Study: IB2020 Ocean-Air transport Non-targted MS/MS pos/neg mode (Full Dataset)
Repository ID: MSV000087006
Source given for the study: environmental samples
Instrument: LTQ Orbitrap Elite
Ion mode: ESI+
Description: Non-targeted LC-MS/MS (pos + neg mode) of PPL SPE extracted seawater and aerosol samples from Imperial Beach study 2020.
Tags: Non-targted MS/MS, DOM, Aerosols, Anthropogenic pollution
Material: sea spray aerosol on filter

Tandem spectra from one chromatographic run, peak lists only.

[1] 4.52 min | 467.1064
| m/z | rel. int. |
|---|---|
| 303.0487 | 51 |
| 304.0522 | 43 |
| 305.0543 | 100 |

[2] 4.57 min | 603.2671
| m/z | rel. int. |
|---|---|
| 245.0684 | 27 |
| 263.0789 | 61 |
| 415.1620 | 100 |

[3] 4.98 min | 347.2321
| m/z | rel. int. |
|---|---|
| 249.1593 | 1 |
| 277.1903 | 4 |
| 307.1412 | 1 |
| 315.0837 | 1 |
| 319.2346 | 1 |
| 329.1341 | 1 |
| 329.1935 | 8 |
| 347.2325 | 100 |

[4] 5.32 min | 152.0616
| m/z | rel. int. |
|---|---|
| 103.0538 | 1 |
| 145.0642 | 1 |
| 150.0461 | 1 |
| 152.0615 | 100 |

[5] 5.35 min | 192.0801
| m/z | rel. int. |
|---|---|
| 152.0608 | 2 |
| 160.0753 | 14 |
| 164.0785 | 2 |
| 167.0836 | 2 |
| 169.0643 | 28 |
| 174.0633 | 1 |
| 174.0897 | 2 |
| 174.0995 | 2 |
| 192.0804 | 100 |

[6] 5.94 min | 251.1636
| m/z | rel. int. |
|---|---|
| 119.0850 | 5 |
| 121.1005 | 5 |
| 123.0798 | 8 |
| 133.1008 | 6 |
| 147.1163 | 5 |
| 149.0958 | 6 |
| 163.1115 | 6 |
| 173.1319 | 16 |
| 175.1108 | 5 |
| 177.0899 | 6 |
| 179.0699 | 10 |
| 187.1479 | 6 |
| 191.1053 | 9 |
| 191.1423 | 11 |
| 193.1216 | 8 |
| 205.1217 | 8 |
| 205.1579 | 7 |
| 215.1428 | 10 |
| 233.0808 | 5 |
| 233.1171 | 11 |
| 233.1525 | 40 |
| 251.1618 | 100 |

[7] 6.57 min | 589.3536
| m/z | rel. int. |
|---|---|
| 61.9469 | 2 |
| 123.0413 | 2 |
| 136.1115 | 5 |
| 181.0835 | 2 |
| 196.1317 | 16 |
| 197.1361 | 10 |
| 202.2511 | 2 |
| 229.0802 | 2 |
| 250.9674 | 2 |
| 273.0381 | 3 |
| 292.0058 | 2 |
| 299.0536 | 3 |
| 310.1086 | 2 |
| 334.8648 | 2 |
| 340.1728 | 2 |
| 370.0476 | 2 |
| 406.6732 | 2 |
| 480.1346 | 2 |
| 503.8881 | 2 |
| 527.5831 | 2 |
| 545.2651 | 2 |
| 589.3565 | 100 |

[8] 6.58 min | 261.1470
| m/z | rel. int. |
|---|---|
| 201.0906 | 1 |
| 201.1276 | 1 |
| 215.1421 | 1 |
| 243.1010 | 1 |
| 243.1376 | 1 |
| 243.1719 | 1 |
| 261.1455 | 100 |

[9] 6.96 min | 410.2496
| m/z | rel. int. |
|---|---|
| 57.0093 | 8 |
| 70.0732 | 8 |
| 84.0529 | 8 |
| 102.8823 | 7 |
| 105.9030 | 8 |
| 134.0129 | 8 |
| 193.0827 | 14 |
| 198.1855 | 8 |
| 207.0985 | 14 |
| 210.1479 | 13 |
| 212.1153 | 8 |
| 225.9097 | 8 |
| 250.2156 | 100 |
| 285.0736 | 32 |
| 286.0774 | 37 |
| 291.1552 | 9 |
| 294.1719 | 9 |
| 310.2359 | 22 |
| 321.1290 | 19 |
| 335.2161 | 10 |
| 350.2646 | 9 |
| 364.2157 | 10 |

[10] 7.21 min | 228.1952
| m/z | rel. int. |
|---|---|
| 81.0677 | 13 |
| 83.0833 | 17 |
| 95.0832 | 43 |
| 95.0893 | 10 |
| 97.0989 | 19 |
| 109.0989 | 45 |
| 109.1065 | 6 |
| 111.0781 | 9 |
| 119.0833 | 13 |
| 123.1165 | 8 |
| 129.0905 | 8 |
| 133.1009 | 16 |
| 135.1163 | 7 |
| 137.0939 | 10 |
| 147.1168 | 11 |
| 149.1315 | 10 |
| 151.1478 | 15 |
| 175.1477 | 100 |
| 193.1582 | 46 |
| 210.1846 | 100 |
| 211.1685 | 15 |
| 228.1974 | 70 |

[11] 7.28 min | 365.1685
| m/z | rel. int. |
|---|---|
| 146.9813 | 45 |
| 164.9916 | 11 |
| 203.0443 | 7 |
| 219.1366 | 4 |
| 221.0542 | 4 |
| 241.1191 | 27 |
| 247.0698 | 31 |
| 265.0804 | 100 |
| 283.1285 | 13 |
| 305.1721 | 8 |
| 321.1424 | 13 |
| 333.1656 | 5 |
| 347.1834 | 8 |

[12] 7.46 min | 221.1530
| m/z | rel. int. |
|---|---|
| 107.0847 | 4 |
| 119.0850 | 6 |
| 121.1006 | 4 |
| 123.0803 | 4 |
| 133.1007 | 4 |
| 147.1165 | 4 |
| 161.0955 | 6 |
| 161.1319 | 14 |
| 163.1109 | 7 |
| 165.0903 | 4 |
| 175.1113 | 5 |
| 175.1474 | 12 |
| 179.1059 | 4 |
| 179.1419 | 4 |
| 185.1320 | 7 |
| 197.0376 | 4 |
| 201.0327 | 5 |
| 203.1062 | 5 |
| 203.1422 | 20 |
| 211.0534 | 6 |
| 215.0480 | 9 |
| 221.1513 | 100 |

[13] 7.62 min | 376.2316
| m/z | rel. int. |
|---|---|
| 97.0256 | 12 |
| 113.0590 | 67 |
| 121.1603 | 8 |
| 135.8897 | 8 |
| 139.0727 | 18 |
| 140.0367 | 8 |
| 155.0675 | 85 |
| 156.8095 | 8 |
| 158.1316 | 7 |
| 172.0696 | 48 |
| 189.0063 | 7 |
| 189.1285 | 8 |
| 197.1139 | 25 |
| 204.0227 | 7 |
| 213.1088 | 84 |
| 297.0893 | 26 |
| 318.2780 | 100 |
| 328.2289 | 8 |
| 340.1918 | 14 |
| 358.2017 | 13 |
| 358.2404 | 10 |
| 358.3100 | 11 |

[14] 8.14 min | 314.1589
| m/z | rel. int. |
|---|---|
| 57.0061 | 41 |
| 57.0118 | 36 |
| 107.0846 | 48 |
| 120.0850 | 41 |
| 121.9086 | 37 |
| 137.0954 | 51 |
| 158.1892 | 48 |
| 185.0954 | 40 |
| 185.1131 | 40 |
| 212.1505 | 50 |
| 217.9354 | 40 |
| 219.1367 | 85 |
| 224.1066 | 41 |
| 254.1591 | 100 |
| 268.1710 | 83 |
| 286.1827 | 44 |
| 296.1663 | 89 |
| 296.2566 | 94 |

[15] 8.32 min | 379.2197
| m/z | rel. int. |
|---|---|
| 81.0698 | 40 |
| 123.0798 | 38 |
| 123.1161 | 47 |
| 146.0708 | 43 |
| 147.1165 | 38 |
| 193.0837 | 45 |
| 195.0990 | 47 |
| 207.0988 | 44 |
| 207.1359 | 42 |
| 223.1329 | 48 |
| 235.1306 | 42 |
| 237.1092 | 39 |
| 251.1245 | 38 |
| 265.1404 | 58 |
| 305.2094 | 46 |
| 307.1882 | 42 |
| 319.1875 | 73 |
| 319.2241 | 38 |
| 333.2016 | 100 |
| 347.1811 | 65 |
| 361.1970 | 40 |
| 361.2377 | 52 |

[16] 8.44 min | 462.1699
| m/z | rel. int. |
|---|---|
| 79.0539 | 25 |
| 91.9399 | 28 |
| 107.0488 | 61 |
| 107.0852 | 47 |
| 108.0568 | 33 |
| 135.1157 | 32 |
| 136.0512 | 72 |
| 164.9595 | 31 |
| 173.1276 | 35 |
| 178.9328 | 28 |
| 209.0783 | 48 |
| 240.1490 | 100 |
| 270.7838 | 31 |
| 311.7681 | 28 |
| 378.0885 | 40 |
| 402.2293 | 48 |
| 410.2384 | 30 |

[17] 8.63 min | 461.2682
| m/z | rel. int. |
|---|---|
| 376.1673 | 18 |
| 377.1748 | 100 |
| 378.1780 | 25 |
| 461.2684 | 69 |

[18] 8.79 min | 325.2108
| m/z | rel. int. |
|---|---|
| 81.0693 | 3 |
| 95.0851 | 4 |
| 109.1006 | 3 |
| 121.1010 | 2 |
| 125.0961 | 1 |
| 133.1009 | 2 |
| 135.1169 | 2 |
| 138.1274 | 5 |
| 144.1010 | 3 |
| 161.1321 | 1 |
| 182.1172 | 3 |
| 209.1304 | 1 |
| 223.1437 | 8 |
| 255.1673 | 3 |
| 269.1171 | 1 |
| 269.1861 | 3 |
| 279.1728 | 2 |
| 293.1849 | 27 |
| 295.2004 | 12 |
| 307.1687 | 2 |
| 307.2282 | 2 |
| 325.2090 | 100 |

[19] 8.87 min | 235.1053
| m/z | rel. int. |
|---|---|
| 111.0531 | 23 |
| 151.0385 | 58 |
| 152.0418 | 3 |
| 235.1053 | 100 |

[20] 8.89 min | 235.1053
| m/z | rel. int. |
|---|---|
| 111.0533 | 18 |
| 151.0387 | 47 |
| 235.1056 | 100 |

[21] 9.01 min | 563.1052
| m/z | rel. int. |
|---|---|
| 109.1005 | 3 |
| 121.1004 | 3 |
| 122.0486 | 2 |
| 149.0567 | 3 |
| 152.0236 | 3 |
| 179.1049 | 3 |
| 193.0824 | 3 |
| 195.0615 | 3 |
| 241.1025 | 3 |
| 247.1318 | 4 |
| 291.1545 | 4 |
| 307.1501 | 3 |
| 307.1846 | 3 |
| 319.1877 | 6 |
| 321.1671 | 4 |
| 333.2012 | 6 |
| 349.1978 | 3 |
| 389.2284 | 4 |
| 391.2462 | 4 |
| 479.2384 | 7 |
| 548.0309 | 3 |
| 563.1053 | 100 |

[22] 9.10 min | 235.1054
| m/z | rel. int. |
|---|---|
| 111.0533 | 15 |
| 151.0387 | 43 |
| 175.1478 | 2 |
| 189.1632 | 2 |
| 217.1588 | 3 |
| 217.1946 | 2 |
| 235.1059 | 100 |

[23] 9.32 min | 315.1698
| m/z | rel. int. |
|---|---|
| 114.9610 | 3 |
| 153.1021 | 3 |
| 154.1082 | 35 |
| 170.0854 | 67 |
| 171.0889 | 4 |
| 186.1646 | 3 |
| 315.1702 | 100 |

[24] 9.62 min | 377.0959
| m/z | rel. int. |
|---|---|
| 81.0700 | 44 |
| 95.0854 | 54 |
| 107.0854 | 51 |
| 109.1008 | 85 |
| 121.1008 | 45 |
| 123.1167 | 38 |
| 133.1011 | 55 |
| 135.1166 | 55 |
| 137.0957 | 90 |
| 137.1325 | 41 |
| 161.1324 | 41 |
| 175.1486 | 38 |
| 189.1635 | 44 |
| 231.1743 | 53 |
| 262.9926 | 58 |
| 267.0200 | 42 |
| 281.0034 | 47 |
| 319.2233 | 38 |
| 359.0865 | 58 |
| 359.2214 | 38 |
| 359.2570 | 78 |
| 377.0996 | 100 |

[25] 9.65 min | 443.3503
| m/z | rel. int. |
|---|---|
| 95.0851 | 3 |
| 109.1007 | 4 |
| 121.1003 | 3 |
| 135.1156 | 3 |
| 161.1309 | 3 |
| 169.1190 | 5 |
| 175.1470 | 3 |
| 177.1630 | 5 |
| 189.0151 | 6 |
| 189.1628 | 5 |
| 217.1581 | 5 |
| 231.1735 | 7 |
| 271.2050 | 4 |
| 275.1093 | 6 |
| 315.1198 | 4 |
| 317.1347 | 66 |
| 407.3297 | 6 |
| 425.3438 | 13 |
| 443.3469 | 100 |

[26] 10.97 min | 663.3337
| m/z | rel. int. |
|---|---|
| 439.2021 | 3 |
| 495.2641 | 20 |
| 543.3845 | 4 |
| 551.3274 | 7 |
| 663.3334 | 100 |

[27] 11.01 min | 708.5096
| m/z | rel. int. |
|---|---|
| 495.2625 | 100 |
| 551.3281 | 70 |

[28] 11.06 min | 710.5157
| m/z | rel. int. |
|---|---|
| 440.2027 | 6 |
| 441.2069 | 5 |
| 495.2628 | 16 |
| 496.2675 | 71 |
| 497.2711 | 78 |
| 551.3196 | 10 |
| 552.3295 | 56 |
| 553.3330 | 100 |
| 608.3897 | 12 |
| 609.3961 | 40 |
| 665.4489 | 7 |

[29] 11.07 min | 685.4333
| m/z | rel. int. |
|---|---|
| 670.4031 | 1 |
| 685.4329 | 100 |

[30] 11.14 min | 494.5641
| m/z | rel. int. |
|---|---|
| 327.0756 | 1 |
| 383.1385 | 4 |
| 439.2014 | 6 |
| 494.5637 | 100 |

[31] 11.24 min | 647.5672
| m/z | rel. int. |
|---|---|
| 60.9768 | 32 |
| 92.8744 | 32 |
| 119.1407 | 29 |
| 140.0623 | 44 |
| 150.0427 | 29 |
| 188.8339 | 30 |
| 224.2812 | 44 |
| 287.6845 | 35 |
| 290.0782 | 29 |
| 331.8500 | 30 |
| 363.1449 | 31 |
| 391.2083 | 37 |
| 529.4621 | 49 |
| 587.4946 | 100 |
| 608.8458 | 32 |
| 624.7496 | 34 |

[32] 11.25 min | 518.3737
| m/z | rel. int. |
|---|---|
| 50.9862 | 3 |
| 56.9380 | 3 |
| 89.8896 | 3 |
| 128.8943 | 3 |
| 134.9535 | 3 |
| 172.1615 | 3 |
| 174.7895 | 3 |
| 312.7282 | 3 |
| 316.9601 | 3 |
| 329.6607 | 3 |
| 370.1875 | 3 |
| 477.3513 | 3 |
| 507.4359 | 3 |
| 518.3698 | 100 |

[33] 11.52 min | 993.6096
| m/z | rel. int. |
|---|---|
| 129.0553 | 2 |
| 201.1119 | 4 |
| 254.7215 | 1 |
| 313.2364 | 9 |
| 314.2417 | 2 |
| 401.2173 | 3 |
| 427.0790 | 2 |
| 474.5616 | 1 |
| 481.2750 | 18 |
| 482.2767 | 5 |
| 508.1149 | 1 |
| 535.3217 | 18 |
| 536.3221 | 4 |
| 681.3815 | 12 |
| 682.3851 | 5 |
| 714.3325 | 1 |
| 723.8204 | 1 |
| 735.4192 | 4 |
| 736.4315 | 2 |
| 881.4715 | 3 |
| 882.4774 | 2 |
| 993.6074 | 100 |

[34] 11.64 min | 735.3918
| m/z | rel. int. |
|---|---|
| 56.9454 | 1 |
| 68.0595 | 1 |
| 95.0987 | 1 |
| 98.9566 | 1 |
| 145.9500 | 1 |
| 151.0628 | 1 |
| 161.9222 | 1 |
| 161.9609 | 1 |
| 211.9129 | 1 |
| 224.1024 | 1 |
| 258.9177 | 1 |
| 283.2646 | 2 |
| 459.7721 | 1 |
| 484.5049 | 1 |
| 615.4413 | 2 |
| 622.5499 | 1 |
| 639.0238 | 1 |
| 693.9686 | 1 |
| 735.3909 | 100 |

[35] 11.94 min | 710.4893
| m/z | rel. int. |
|---|---|
| 199.1691 | 4 |
| 276.2676 | 29 |
| 439.2018 | 4 |
| 479.2334 | 22 |
| 495.2632 | 9 |
| 497.2424 | 36 |
| 535.2949 | 63 |
| 553.3052 | 33 |
| 591.3579 | 100 |
| 609.3704 | 9 |
| 647.4197 | 81 |

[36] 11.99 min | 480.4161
| m/z | rel. int. |
|---|---|
| 71.0860 | 9 |
| 89.0597 | 5 |
| 98.9837 | 100 |
| 108.0286 | 4 |
| 116.9945 | 11 |
| 131.0733 | 4 |
| 133.0862 | 6 |
| 143.9361 | 5 |
| 155.1038 | 4 |
| 156.9841 | 4 |
| 202.8379 | 5 |
| 239.1494 | 9 |
| 253.7338 | 5 |
| 463.8019 | 5 |

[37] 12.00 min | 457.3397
| m/z | rel. int. |
|---|---|
| 120.9656 | 75 |
| 171.0134 | 14 |
| 233.0904 | 100 |
| 251.1010 | 17 |
| 345.2152 | 71 |
| 363.2264 | 7 |

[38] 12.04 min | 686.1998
| m/z | rel. int. |
|---|---|
| 91.0570 | 44 |
| 149.0445 | 12 |
| 167.0551 | 34 |
| 221.0839 | 8 |
| 225.0423 | 28 |
| 226.0424 | 9 |
| 227.0401 | 11 |
| 239.0944 | 41 |
| 240.0950 | 14 |
| 241.0920 | 19 |
| 285.0092 | 11 |
| 299.0607 | 18 |
| 300.0617 | 8 |
| 301.0586 | 11 |
| 355.0681 | 22 |
| 356.0700 | 10 |
| 357.0670 | 26 |
| 359.0276 | 85 |
| 360.0280 | 44 |
| 361.0254 | 100 |
| 420.9925 | 10 |
| 431.0867 | 9 |

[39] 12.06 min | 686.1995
| m/z | rel. int. |
|---|---|
| 91.0569 | 45 |
| 149.0436 | 13 |
| 167.0549 | 37 |
| 221.0847 | 9 |
| 223.0641 | 8 |
| 225.0428 | 30 |
| 227.0406 | 9 |
| 239.0943 | 42 |
| 240.0949 | 13 |
| 241.0906 | 14 |
| 285.0102 | 11 |
| 299.0598 | 20 |
| 300.0623 | 10 |
| 301.0583 | 16 |
| 355.0689 | 29 |
| 356.0685 | 14 |
| 357.0663 | 27 |
| 359.0273 | 86 |
| 360.0278 | 53 |
| 361.0249 | 100 |
| 420.9927 | 9 |
| 431.0844 | 10 |

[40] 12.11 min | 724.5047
| m/z | rel. int. |
|---|---|
| 493.2471 | 16 |
| 495.2644 | 14 |
| 549.3107 | 89 |
| 551.3245 | 14 |
| 605.3729 | 100 |
| 623.3889 | 4 |
| 661.4362 | 36 |

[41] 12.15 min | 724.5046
| m/z | rel. int. |
|---|---|
| 439.2013 | 16 |
| 455.1990 | 5 |
| 495.2639 | 33 |
| 511.2589 | 88 |
| 529.2726 | 5 |
| 549.3104 | 7 |
| 551.3276 | 17 |
| 567.3214 | 100 |
| 585.3364 | 5 |
| 605.3712 | 5 |
| 623.3835 | 38 |
| 679.4494 | 5 |

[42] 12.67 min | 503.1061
| m/z | rel. int. |
|---|---|
| 91.0572 | 21 |
| 122.9917 | 7 |
| 125.8805 | 7 |
| 149.0446 | 20 |
| 162.8687 | 8 |
| 163.0209 | 6 |
| 167.0548 | 57 |
| 190.9180 | 6 |
| 190.9681 | 7 |
| 213.8512 | 9 |
| 239.0940 | 14 |
| 267.8084 | 6 |
| 280.3458 | 6 |
| 281.0493 | 14 |
| 299.0604 | 100 |
| 336.1836 | 6 |
| 344.9756 | 38 |
| 359.0279 | 20 |
| 366.3127 | 5 |
| 415.0335 | 12 |
| 418.4192 | 7 |
| 494.2411 | 6 |

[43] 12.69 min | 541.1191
| m/z | rel. int. |
|---|---|
| 62.9284 | 6 |
| 204.7599 | 6 |
| 213.0511 | 7 |
| 238.2128 | 8 |
| 333.3754 | 6 |
| 463.2101 | 6 |
| 541.1183 | 100 |

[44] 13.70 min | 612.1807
| m/z | rel. int. |
|---|---|
| 91.0568 | 38 |
| 114.0728 | 8 |
| 149.0443 | 10 |
| 167.0548 | 27 |
| 221.0835 | 10 |
| 239.0941 | 53 |
| 240.0946 | 17 |
| 241.0911 | 25 |
| 285.0084 | 21 |
| 286.0087 | 10 |
| 287.0094 | 14 |
| 299.0604 | 38 |
| 300.0613 | 16 |
| 301.0583 | 33 |
| 303.0192 | 12 |
| 305.0175 | 10 |
| 355.0685 | 56 |
| 356.0690 | 37 |
| 357.0665 | 100 |
| 373.0784 | 9 |
| 375.0774 | 17 |
| 420.9915 | 19 |

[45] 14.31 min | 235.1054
| m/z | rel. int. |
|---|---|
| 111.0530 | 17 |
| 151.0384 | 48 |
| 217.0842 | 2 |
| 217.1573 | 2 |
| 235.1058 | 100 |

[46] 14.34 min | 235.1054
| m/z | rel. int. |
|---|---|
| 111.0532 | 16 |
| 151.0386 | 53 |
| 211.9262 | 2 |
| 217.1201 | 2 |
| 217.1580 | 3 |
| 226.8916 | 2 |
| 235.1060 | 100 |

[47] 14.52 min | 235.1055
| m/z | rel. int. |
|---|---|
| 111.0532 | 17 |
| 151.0385 | 51 |
| 217.1212 | 2 |
| 235.1060 | 100 |

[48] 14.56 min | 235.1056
| m/z | rel. int. |
|---|---|
| 111.0530 | 16 |
| 151.0383 | 49 |
| 235.1057 | 100 |

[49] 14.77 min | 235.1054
| m/z | rel. int. |
|---|---|
| 111.0530 | 16 |
| 151.0383 | 46 |
| 217.1580 | 2 |
| 235.1057 | 100 |

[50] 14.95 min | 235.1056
| m/z | rel. int. |
|---|---|
| 111.0530 | 16 |
| 151.0383 | 46 |
| 217.1212 | 2 |
| 235.1058 | 100 |

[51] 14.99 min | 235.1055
| m/z | rel. int. |
|---|---|
| 111.0531 | 16 |
| 151.0383 | 49 |
| 217.1584 | 3 |
| 235.1057 | 100 |

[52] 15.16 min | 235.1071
| m/z | rel. int. |
|---|---|
| 111.0531 | 16 |
| 151.0384 | 51 |
| 175.1104 | 3 |
| 175.1476 | 2 |
| 217.0850 | 3 |
| 217.1220 | 3 |
| 217.1586 | 2 |
| 235.1060 | 100 |

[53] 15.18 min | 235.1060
| m/z | rel. int. |
|---|---|
| 111.0533 | 18 |
| 151.0387 | 53 |
| 175.1117 | 4 |
| 189.1266 | 2 |
| 217.0845 | 3 |
| 217.1216 | 3 |
| 217.1579 | 3 |
| 235.1064 | 100 |

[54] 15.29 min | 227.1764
| m/z | rel. int. |
|---|---|
| 100.1116 | 58 |
| 209.1642 | 44 |
| 227.1747 | 100 |
